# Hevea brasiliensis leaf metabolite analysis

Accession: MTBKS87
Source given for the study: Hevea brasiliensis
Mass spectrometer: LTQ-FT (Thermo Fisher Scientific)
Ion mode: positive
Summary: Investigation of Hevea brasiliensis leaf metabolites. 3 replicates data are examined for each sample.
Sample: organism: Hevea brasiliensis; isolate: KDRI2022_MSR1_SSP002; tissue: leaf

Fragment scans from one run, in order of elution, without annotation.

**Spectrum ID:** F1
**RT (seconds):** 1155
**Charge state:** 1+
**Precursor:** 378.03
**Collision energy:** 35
m/z (Th) | Height
----- | -----
309.95 | 100.0
$$$$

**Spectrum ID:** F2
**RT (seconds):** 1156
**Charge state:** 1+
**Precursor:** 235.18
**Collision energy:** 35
m/z (Th) | Height
----- | -----
86.12 | 100.0
$$$$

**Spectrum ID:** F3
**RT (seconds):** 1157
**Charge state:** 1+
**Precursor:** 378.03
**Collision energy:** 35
m/z (Th) | Height
----- | -----
309.94 | 100.0
$$$$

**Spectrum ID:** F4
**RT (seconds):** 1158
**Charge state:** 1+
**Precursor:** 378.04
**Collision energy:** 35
m/z (Th) | Height
----- | -----
309.97 | 100.0
$$$$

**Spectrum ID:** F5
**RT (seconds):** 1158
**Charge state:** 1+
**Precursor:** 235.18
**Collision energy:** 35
m/z (Th) | Height
----- | -----
86.10 | 100.0
$$$$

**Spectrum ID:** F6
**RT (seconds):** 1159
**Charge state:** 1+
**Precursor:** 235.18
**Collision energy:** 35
m/z (Th) | Height
----- | -----
86.11 | 100.0
$$$$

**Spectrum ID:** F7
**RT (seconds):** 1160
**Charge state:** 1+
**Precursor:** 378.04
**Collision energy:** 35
m/z (Th) | Height
----- | -----
309.98 | 100.0
$$$$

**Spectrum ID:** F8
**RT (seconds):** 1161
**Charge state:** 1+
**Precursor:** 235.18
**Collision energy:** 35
m/z (Th) | Height
----- | -----
86.10 | 100.0
$$$$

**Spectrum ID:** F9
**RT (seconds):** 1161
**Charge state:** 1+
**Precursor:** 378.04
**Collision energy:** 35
m/z (Th) | Height
----- | -----
309.97 | 100.0
$$$$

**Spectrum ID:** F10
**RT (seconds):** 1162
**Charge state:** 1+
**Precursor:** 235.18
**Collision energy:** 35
m/z (Th) | Height
----- | -----
86.11 | 100.0
$$$$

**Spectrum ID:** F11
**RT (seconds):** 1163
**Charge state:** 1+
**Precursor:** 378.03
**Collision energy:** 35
m/z (Th) | Height
----- | -----
309.97 | 100.0
$$$$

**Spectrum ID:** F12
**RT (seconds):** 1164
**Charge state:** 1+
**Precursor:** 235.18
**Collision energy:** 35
m/z (Th) | Height
----- | -----
86.11 | 100.0
$$$$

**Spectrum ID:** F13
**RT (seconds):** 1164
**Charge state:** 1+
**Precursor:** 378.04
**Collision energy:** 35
m/z (Th) | Height
----- | -----
309.97 | 100.0
$$$$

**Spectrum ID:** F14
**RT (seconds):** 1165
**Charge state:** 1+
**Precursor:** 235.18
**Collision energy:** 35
m/z (Th) | Height
----- | -----
86.20 | 100.0
$$$$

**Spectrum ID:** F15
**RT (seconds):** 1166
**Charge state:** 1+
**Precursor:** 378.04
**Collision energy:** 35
m/z (Th) | Height
----- | -----
309.95 | 100.0
$$$$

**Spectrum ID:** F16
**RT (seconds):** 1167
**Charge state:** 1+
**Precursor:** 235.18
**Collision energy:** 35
m/z (Th) | Height
----- | -----
86.11 | 100.0
$$$$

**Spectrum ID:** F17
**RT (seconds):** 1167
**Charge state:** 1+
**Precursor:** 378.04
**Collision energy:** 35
m/z (Th) | Height
----- | -----
309.94 | 100.0
$$$$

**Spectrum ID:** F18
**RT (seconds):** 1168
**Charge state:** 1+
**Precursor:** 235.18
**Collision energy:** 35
m/z (Th) | Height
----- | -----
86.11 | 100.0
$$$$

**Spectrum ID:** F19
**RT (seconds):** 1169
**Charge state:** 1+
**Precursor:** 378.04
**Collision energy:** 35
m/z (Th) | Height
----- | -----
309.98 | 100.0
$$$$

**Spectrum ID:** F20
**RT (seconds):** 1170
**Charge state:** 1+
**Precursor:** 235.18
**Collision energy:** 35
m/z (Th) | Height
----- | -----
86.10 | 100.0
$$$$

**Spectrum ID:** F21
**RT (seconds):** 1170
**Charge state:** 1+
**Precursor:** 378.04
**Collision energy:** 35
m/z (Th) | Height
----- | -----
309.96 | 100.0
$$$$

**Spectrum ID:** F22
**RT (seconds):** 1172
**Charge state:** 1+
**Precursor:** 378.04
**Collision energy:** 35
m/z (Th) | Height
----- | -----
309.96 | 100.0
$$$$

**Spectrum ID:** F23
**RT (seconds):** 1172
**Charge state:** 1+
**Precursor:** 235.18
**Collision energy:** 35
m/z (Th) | Height
----- | -----
86.10 | 100.0
$$$$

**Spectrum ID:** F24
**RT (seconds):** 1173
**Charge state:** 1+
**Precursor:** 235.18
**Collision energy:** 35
m/z (Th) | Height
----- | -----
86.10 | 100.0
$$$$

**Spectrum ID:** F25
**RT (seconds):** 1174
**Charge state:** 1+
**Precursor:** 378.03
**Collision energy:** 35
m/z (Th) | Height
----- | -----
309.96 | 100.0
$$$$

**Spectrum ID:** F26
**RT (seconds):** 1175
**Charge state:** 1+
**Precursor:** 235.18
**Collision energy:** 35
m/z (Th) | Height
----- | -----
86.10 | 100.0
$$$$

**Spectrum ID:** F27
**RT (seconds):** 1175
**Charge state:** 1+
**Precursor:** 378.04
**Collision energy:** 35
m/z (Th) | Height
----- | -----
309.95 | 100.0
$$$$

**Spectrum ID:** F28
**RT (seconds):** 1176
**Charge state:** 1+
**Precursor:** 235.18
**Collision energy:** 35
m/z (Th) | Height
----- | -----
86.10 | 100.0
$$$$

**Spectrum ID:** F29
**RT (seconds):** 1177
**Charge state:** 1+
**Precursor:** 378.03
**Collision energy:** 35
m/z (Th) | Height
----- | -----
309.96 | 100.0
$$$$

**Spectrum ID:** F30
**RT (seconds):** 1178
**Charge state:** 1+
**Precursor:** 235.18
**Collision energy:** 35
m/z (Th) | Height
----- | -----
86.11 | 100.0
$$$$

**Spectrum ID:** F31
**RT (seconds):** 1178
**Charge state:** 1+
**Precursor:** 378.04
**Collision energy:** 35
m/z (Th) | Height
----- | -----
309.97 | 100.0
$$$$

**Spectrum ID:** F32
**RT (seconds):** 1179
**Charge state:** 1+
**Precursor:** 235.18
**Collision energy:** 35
m/z (Th) | Height
----- | -----
86.11 | 100.0
$$$$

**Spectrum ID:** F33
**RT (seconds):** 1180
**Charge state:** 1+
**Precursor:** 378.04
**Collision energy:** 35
m/z (Th) | Height
----- | -----
309.99 | 100.0
$$$$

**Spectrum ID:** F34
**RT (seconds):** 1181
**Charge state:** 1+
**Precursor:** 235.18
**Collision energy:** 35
m/z (Th) | Height
----- | -----
86.10 | 100.0
$$$$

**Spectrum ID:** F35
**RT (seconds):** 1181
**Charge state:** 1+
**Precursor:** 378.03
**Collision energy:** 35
m/z (Th) | Height
----- | -----
309.95 | 100.0
$$$$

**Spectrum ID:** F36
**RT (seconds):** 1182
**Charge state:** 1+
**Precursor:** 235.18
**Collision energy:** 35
m/z (Th) | Height
----- | -----
86.11 | 100.0
$$$$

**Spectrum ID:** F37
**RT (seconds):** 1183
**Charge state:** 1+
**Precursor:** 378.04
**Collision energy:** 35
m/z (Th) | Height
----- | -----
309.95 | 100.0
$$$$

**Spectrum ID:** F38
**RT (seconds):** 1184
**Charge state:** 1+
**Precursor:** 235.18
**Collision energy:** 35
m/z (Th) | Height
----- | -----
86.13 | 100.0
$$$$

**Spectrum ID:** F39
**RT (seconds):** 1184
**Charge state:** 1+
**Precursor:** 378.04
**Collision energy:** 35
m/z (Th) | Height
----- | -----
309.97 | 100.0
$$$$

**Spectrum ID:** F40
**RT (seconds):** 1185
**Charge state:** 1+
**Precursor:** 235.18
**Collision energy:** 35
m/z (Th) | Height
----- | -----
86.12 | 100.0
$$$$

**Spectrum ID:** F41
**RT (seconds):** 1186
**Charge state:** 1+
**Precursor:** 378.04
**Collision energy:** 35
m/z (Th) | Height
----- | -----
309.94 | 100.0
$$$$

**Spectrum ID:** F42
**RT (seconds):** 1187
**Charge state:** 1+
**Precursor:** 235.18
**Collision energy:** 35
m/z (Th) | Height
----- | -----
86.10 | 100.0
$$$$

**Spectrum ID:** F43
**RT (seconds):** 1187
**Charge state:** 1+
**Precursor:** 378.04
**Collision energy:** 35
m/z (Th) | Height
----- | -----
309.96 | 100.0
$$$$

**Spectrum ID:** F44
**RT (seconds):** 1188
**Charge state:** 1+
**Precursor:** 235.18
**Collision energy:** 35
m/z (Th) | Height
----- | -----
86.10 | 100.0
$$$$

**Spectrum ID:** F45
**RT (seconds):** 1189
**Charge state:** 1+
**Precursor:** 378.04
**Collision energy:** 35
m/z (Th) | Height
----- | -----
309.98 | 100.0
$$$$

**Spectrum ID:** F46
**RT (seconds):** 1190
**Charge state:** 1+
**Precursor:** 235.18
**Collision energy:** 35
m/z (Th) | Height
----- | -----
86.11 | 100.0
$$$$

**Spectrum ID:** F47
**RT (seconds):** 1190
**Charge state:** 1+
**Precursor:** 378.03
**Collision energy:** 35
m/z (Th) | Height
----- | -----
309.99 | 100.0
$$$$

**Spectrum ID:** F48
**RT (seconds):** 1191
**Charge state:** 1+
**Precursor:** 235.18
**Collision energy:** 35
m/z (Th) | Height
----- | -----
86.12 | 100.0
$$$$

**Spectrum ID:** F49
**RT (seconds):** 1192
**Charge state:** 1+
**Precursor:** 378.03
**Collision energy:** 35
m/z (Th) | Height
----- | -----
309.95 | 100.0
$$$$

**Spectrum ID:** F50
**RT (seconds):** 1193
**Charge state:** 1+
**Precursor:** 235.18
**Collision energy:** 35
m/z (Th) | Height
----- | -----
86.10 | 100.0
$$$$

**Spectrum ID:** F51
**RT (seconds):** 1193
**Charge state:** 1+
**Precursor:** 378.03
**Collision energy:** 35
m/z (Th) | Height
----- | -----
309.99 | 100.0
$$$$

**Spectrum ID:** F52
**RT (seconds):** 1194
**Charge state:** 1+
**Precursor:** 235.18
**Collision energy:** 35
m/z (Th) | Height
----- | -----
86.20 | 100.0
$$$$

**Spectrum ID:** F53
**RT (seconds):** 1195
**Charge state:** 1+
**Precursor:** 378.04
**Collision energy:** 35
m/z (Th) | Height
----- | -----
309.96 | 100.0
$$$$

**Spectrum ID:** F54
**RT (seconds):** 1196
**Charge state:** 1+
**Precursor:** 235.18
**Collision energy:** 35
m/z (Th) | Height
----- | -----
86.12 | 100.0
$$$$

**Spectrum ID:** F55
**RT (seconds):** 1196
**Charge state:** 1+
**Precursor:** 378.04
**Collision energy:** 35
m/z (Th) | Height
----- | -----
309.95 | 100.0
$$$$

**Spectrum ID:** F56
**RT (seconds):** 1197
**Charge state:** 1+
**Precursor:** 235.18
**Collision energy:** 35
m/z (Th) | Height
----- | -----
86.18 | 100.0
$$$$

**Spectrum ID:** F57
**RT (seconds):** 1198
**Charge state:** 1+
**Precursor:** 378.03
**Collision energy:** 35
m/z (Th) | Height
----- | -----
309.97 | 100.0
$$$$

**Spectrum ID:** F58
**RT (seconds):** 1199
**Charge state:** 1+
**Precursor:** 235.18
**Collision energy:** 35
m/z (Th) | Height
----- | -----
86.10 | 100.0
$$$$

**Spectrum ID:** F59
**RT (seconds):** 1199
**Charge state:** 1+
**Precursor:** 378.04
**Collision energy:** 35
m/z (Th) | Height
----- | -----
309.99 | 100.0
$$$$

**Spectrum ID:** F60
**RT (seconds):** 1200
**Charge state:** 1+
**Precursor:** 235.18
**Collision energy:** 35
m/z (Th) | Height
----- | -----
86.17 | 100.0
$$$$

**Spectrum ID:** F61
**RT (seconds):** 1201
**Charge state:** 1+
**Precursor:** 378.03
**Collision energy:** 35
m/z (Th) | Height
----- | -----
310.00 | 100.0
$$$$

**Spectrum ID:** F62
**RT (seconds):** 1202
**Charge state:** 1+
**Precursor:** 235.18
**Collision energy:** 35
m/z (Th) | Height
----- | -----
86.10 | 100.0
$$$$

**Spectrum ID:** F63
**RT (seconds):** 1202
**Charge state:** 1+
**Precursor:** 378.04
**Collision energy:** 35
m/z (Th) | Height
----- | -----
309.96 | 100.0
$$$$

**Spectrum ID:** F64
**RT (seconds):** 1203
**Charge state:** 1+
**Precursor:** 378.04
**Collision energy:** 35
m/z (Th) | Height
----- | -----
309.95 | 100.0
$$$$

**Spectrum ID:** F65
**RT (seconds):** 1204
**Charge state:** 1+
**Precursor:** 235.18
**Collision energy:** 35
m/z (Th) | Height
----- | -----
86.11 | 100.0
$$$$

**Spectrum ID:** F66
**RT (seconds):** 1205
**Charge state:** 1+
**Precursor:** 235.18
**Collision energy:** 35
m/z (Th) | Height
----- | -----
86.09 | 100.0
$$$$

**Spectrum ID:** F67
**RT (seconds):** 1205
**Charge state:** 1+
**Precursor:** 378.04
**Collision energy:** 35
m/z (Th) | Height
----- | -----
309.97 | 100.0
$$$$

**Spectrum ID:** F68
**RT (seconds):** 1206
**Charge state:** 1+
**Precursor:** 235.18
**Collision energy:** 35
m/z (Th) | Height
----- | -----
86.12 | 100.0
$$$$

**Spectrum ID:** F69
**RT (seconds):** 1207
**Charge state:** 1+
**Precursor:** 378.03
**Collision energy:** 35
m/z (Th) | Height
----- | -----
309.97 | 100.0
$$$$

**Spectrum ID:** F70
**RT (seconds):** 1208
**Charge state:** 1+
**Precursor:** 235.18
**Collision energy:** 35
m/z (Th) | Height
----- | -----
86.09 | 100.0
$$$$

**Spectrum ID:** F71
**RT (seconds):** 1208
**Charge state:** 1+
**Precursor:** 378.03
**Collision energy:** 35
m/z (Th) | Height
----- | -----
309.97 | 100.0
$$$$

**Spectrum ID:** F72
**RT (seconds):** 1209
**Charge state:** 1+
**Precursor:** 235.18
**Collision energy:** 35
m/z (Th) | Height
----- | -----
86.12 | 100.0
$$$$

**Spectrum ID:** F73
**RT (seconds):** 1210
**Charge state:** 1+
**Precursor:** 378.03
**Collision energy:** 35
m/z (Th) | Height
----- | -----
309.95 | 100.0
$$$$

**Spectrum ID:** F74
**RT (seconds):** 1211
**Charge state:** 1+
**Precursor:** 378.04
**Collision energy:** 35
m/z (Th) | Height
----- | -----
309.98 | 100.0
$$$$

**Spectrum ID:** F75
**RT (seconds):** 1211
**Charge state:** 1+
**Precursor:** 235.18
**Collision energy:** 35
m/z (Th) | Height
----- | -----
86.10 | 100.0
$$$$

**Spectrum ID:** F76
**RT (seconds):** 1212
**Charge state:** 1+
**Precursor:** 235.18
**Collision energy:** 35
m/z (Th) | Height
----- | -----
86.13 | 100.0
$$$$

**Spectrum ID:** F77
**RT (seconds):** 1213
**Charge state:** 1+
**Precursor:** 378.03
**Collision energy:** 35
m/z (Th) | Height
----- | -----
309.98 | 100.0
$$$$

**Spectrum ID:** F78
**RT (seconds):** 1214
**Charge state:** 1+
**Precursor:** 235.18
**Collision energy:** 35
m/z (Th) | Height
----- | -----
86.10 | 100.0
$$$$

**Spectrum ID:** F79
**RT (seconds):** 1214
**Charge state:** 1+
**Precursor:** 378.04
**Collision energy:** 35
m/z (Th) | Height
----- | -----
309.97 | 100.0
$$$$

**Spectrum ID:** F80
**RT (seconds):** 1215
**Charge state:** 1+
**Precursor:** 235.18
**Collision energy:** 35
m/z (Th) | Height
----- | -----
86.07 | 100.0
$$$$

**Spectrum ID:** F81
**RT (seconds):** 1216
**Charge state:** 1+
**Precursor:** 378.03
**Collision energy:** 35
m/z (Th) | Height
----- | -----
309.95 | 100.0
$$$$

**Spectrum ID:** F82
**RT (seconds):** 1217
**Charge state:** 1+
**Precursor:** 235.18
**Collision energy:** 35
m/z (Th) | Height
----- | -----
86.10 | 100.0
$$$$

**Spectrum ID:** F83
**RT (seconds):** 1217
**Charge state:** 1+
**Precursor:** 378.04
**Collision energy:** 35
m/z (Th) | Height
----- | -----
309.97 | 100.0
$$$$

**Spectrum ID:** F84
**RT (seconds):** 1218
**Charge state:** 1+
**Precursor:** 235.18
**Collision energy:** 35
m/z (Th) | Height
----- | -----
86.11 | 100.0
$$$$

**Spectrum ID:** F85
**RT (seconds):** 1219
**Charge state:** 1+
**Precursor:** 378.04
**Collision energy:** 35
m/z (Th) | Height
----- | -----
309.98 | 100.0
$$$$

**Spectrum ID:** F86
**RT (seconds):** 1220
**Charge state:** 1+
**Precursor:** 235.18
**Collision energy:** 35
m/z (Th) | Height
----- | -----
86.09 | 100.0
$$$$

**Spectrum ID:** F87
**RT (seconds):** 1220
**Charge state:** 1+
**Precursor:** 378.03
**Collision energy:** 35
m/z (Th) | Height
----- | -----
309.96 | 100.0
$$$$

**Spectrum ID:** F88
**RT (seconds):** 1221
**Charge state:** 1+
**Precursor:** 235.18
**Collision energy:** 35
m/z (Th) | Height
----- | -----
86.11 | 100.0
$$$$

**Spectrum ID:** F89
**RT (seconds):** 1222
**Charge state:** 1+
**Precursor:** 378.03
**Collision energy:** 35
m/z (Th) | Height
----- | -----
309.96 | 100.0
$$$$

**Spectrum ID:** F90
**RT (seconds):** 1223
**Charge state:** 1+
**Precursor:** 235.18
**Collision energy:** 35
m/z (Th) | Height
----- | -----
86.10 | 100.0
$$$$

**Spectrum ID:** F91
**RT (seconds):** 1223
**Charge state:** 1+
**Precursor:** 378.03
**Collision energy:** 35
m/z (Th) | Height
----- | -----
309.99 | 100.0
$$$$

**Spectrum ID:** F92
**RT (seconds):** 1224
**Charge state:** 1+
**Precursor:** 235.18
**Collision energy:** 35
m/z (Th) | Height
----- | -----
86.11 | 100.0
$$$$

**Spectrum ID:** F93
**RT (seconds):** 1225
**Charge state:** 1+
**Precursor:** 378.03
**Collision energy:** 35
m/z (Th) | Height
----- | -----
309.98 | 100.0
$$$$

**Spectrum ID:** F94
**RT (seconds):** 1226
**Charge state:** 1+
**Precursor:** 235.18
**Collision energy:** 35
m/z (Th) | Height
----- | -----
86.12 | 100.0
$$$$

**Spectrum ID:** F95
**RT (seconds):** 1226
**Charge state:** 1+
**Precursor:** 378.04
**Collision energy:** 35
m/z (Th) | Height
----- | -----
309.96 | 100.0
$$$$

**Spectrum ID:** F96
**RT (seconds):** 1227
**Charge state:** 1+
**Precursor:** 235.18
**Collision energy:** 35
m/z (Th) | Height
----- | -----
86.11 | 100.0
$$$$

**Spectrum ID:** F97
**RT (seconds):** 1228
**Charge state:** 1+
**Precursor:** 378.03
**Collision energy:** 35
m/z (Th) | Height
----- | -----
309.95 | 100.0
$$$$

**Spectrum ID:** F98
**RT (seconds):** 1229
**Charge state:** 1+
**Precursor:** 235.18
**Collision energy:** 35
m/z (Th) | Height
----- | -----
86.10 | 100.0
$$$$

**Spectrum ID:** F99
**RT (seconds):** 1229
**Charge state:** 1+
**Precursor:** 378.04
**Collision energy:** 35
m/z (Th) | Height
----- | -----
309.99 | 100.0
$$$$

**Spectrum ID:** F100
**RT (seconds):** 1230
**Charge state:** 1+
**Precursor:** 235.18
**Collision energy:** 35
m/z (Th) | Height
----- | -----
86.09 | 100.0
$$$$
